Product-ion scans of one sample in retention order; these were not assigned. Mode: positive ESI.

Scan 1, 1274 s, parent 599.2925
470.2494	999
526.0897	349
582.4188	204
538.2859	179
580.6103	129
581.5665	120
541.2705	90
590.8999	80
283.1636	65
590.2432	58
539.3615	58
563.3762	55
462.1397	54
543.2507	49
400.1822	40

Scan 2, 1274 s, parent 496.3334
184.0705	999
104.1057	450
496.3319	190
478.3222	89

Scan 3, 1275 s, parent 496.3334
478.3645	999
184.0392	316

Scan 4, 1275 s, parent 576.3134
433.1478	999
119.0839	621
377.0864	457
133.0841	304
514.2311	175
515.2376	158
277.2114	155
167.9783	132
165.0883	116
321.0254	113
133.0627	111
409.1038	109
263.1231	100
184.0697	84
121.0636	79
251.9346	77
112.9630	76
124.1215	76
413.2779	76
100.1103	72
255.1324	70
151.1611	70
442.3953	70
350.8069	67
227.1419	66

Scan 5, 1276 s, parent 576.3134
433.1513	999
559.3972	447
558.4810	357
531.2919	281
518.4178	99
557.5707	90
515.4332	87
516.3635	77
521.2552	70
502.2116	65
541.4259	64
546.9460	63
413.3633	59
544.1859	53
567.9024	50
514.2836	46
489.4298	44
499.3186	40

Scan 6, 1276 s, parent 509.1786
509.1767	999
321.0239	495
147.1146	193
223.0482	162
453.1157	112
159.0780	105
271.2015	77
279.1103	76
215.1395	69
184.0704	68
239.0428	67
397.0543	57
141.0677	50
175.0128	42
227.0428	39
303.0145	24
161.1301	21
241.0582	21

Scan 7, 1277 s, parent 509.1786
453.1119	999
335.1335	624
271.1441	194
279.0551	192
397.0655	171
320.9793	102
215.0228	95
492.2338	68
222.9867	61
491.3254	57
184.1023	56
422.3209	56
241.1490	56
449.1219	51

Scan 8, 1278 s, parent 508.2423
421.3437	999
490.3055	527
491.2667	394
463.1164	176
448.2760	122
445.1923	102
367.3199	97
447.4644	72
371.2391	70
450.2977	61
397.1317	59
321.1242	55
184.0507	50
453.1456	44
449.2659	42

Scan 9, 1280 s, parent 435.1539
379.0828	999
322.9003	717
337.2006	264
378.2225	259
320.9731	212
324.8843	208
417.3282	151
229.0640	109
321.9543	84
377.2550	83
281.1495	78
335.1411	72
210.9272	56
279.0557	43

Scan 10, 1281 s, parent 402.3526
284.3062	999
283.2221	689
296.1991	101
355.0748	84
394.3924	84
384.3204	54
347.0765	43

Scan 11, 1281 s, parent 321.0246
147.0187	999
321.0245	974
165.0289	328
175.0131	215
241.0592	140
254.9783	49
223.0487	42

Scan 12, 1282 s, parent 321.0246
146.9531	999
241.0386	517
254.9998	169
223.0596	156
174.9828	126
239.1292	75
164.9629	66
161.1419	46
303.1903	46
236.9254	45

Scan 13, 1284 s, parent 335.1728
279.1553	999
271.1575	303
317.1100	258
243.2880	256
239.1085	167
175.1354	160
223.0016	125
281.2150	123
299.1157	112
205.2548	106
215.0201	105
261.2259	90
237.2757	77
183.1628	75
313.0400	65
265.1193	62
179.1621	51
306.2862	50
209.0158	48
219.2499	44
231.0797	41

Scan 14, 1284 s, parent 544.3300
485.2567	999
104.1057	610
146.9796	323
339.2845	215
283.2589	48

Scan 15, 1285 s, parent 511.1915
456.1332	999
455.1295	225

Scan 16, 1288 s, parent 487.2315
280.9792	999
235.0437	732
431.2646	137
468.7858	45

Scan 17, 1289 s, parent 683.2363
194.9637	999
627.3770	155
665.2471	123
545.4828	44

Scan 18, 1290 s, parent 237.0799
195.0332	999
116.9664	536
237.0799	129
134.9767	82

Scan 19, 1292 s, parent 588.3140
433.1561	999
261.0017	107
486.3260	95
570.4872	93
571.4046	93
503.3496	75
553.2463	50
489.1579	47

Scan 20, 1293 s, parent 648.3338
631.5624	999
630.3701	782
183.9788	666
142.0649	279
160.1856	256
591.3582	254
605.5804	240
592.1782	225
505.4155	168
604.1774	162
616.7445	147
507.3924	147
590.2875	144
545.2443	136
504.5822	135
502.4550	133
570.9980	133
503.3528	119
552.2771	115
589.3152	112
613.4155	108
489.2724	105
518.2052	105
430.2377	102
587.6806	98
543.4623	97
639.0375	96
224.0185	93

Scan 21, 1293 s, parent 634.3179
184.0705	999
133.0842	236
128.1052	223
291.2274	162
146.1156	122
247.2012	97
177.1094	68
121.0633	64
104.1054	62
165.0894	51
95.0841	49
578.1238	45

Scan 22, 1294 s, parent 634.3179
617.4340	999
616.3256	262
183.9877	143
573.4421	96
578.1997	64
598.0727	57
576.5474	54
560.1251	50
493.2766	45
536.3756	45

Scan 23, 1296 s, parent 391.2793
279.0871	999
148.9856	600
166.9668	188
373.2115	169
113.0900	149
261.1635	136

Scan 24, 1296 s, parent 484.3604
104.1056	999
484.3588	974
105.1088	350
184.0704	104
106.1093	45

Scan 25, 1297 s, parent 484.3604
104.0800	999
467.4364	277
466.3670	196
425.3411	49

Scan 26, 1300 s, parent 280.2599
263.2010	999
245.1615	363

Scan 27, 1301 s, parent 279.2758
279.2755	999
149.0212	17

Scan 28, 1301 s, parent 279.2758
261.1369	999
205.1022	970
243.1781	702
166.9995	373
153.0825	307
149.1387	266
235.2024	208
251.0949	191
237.9536	146
216.9994	146
233.0595	129
123.0862	110
203.8484	106
261.9487	102
189.2407	83
237.2691	74
209.1657	68
224.0331	68
269.1543	62
179.1524	46
175.0023	46
218.9820	46
230.8970	46

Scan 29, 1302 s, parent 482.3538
104.1057	999
482.3534	425
184.0707	165

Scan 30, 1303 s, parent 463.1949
257.0303	999
463.1938	799
193.0595	448
163.0495	176
179.0442	110
177.0650	88
211.0700	79
161.0339	74
431.1687	66
197.0544	49
243.0147	47

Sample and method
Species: Homo sapiens
Acquired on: LTQ Orbitrap Velos
Study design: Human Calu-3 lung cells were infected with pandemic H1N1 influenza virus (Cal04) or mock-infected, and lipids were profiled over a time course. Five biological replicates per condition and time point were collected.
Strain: Calu-3
Time: 0 h
Extract: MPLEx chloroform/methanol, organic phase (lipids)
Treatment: mock infection
Method: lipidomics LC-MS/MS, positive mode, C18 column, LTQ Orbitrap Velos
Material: cultured lung cells, lipid extract
Data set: Human Calu-3 cell lipidome response to H1N1
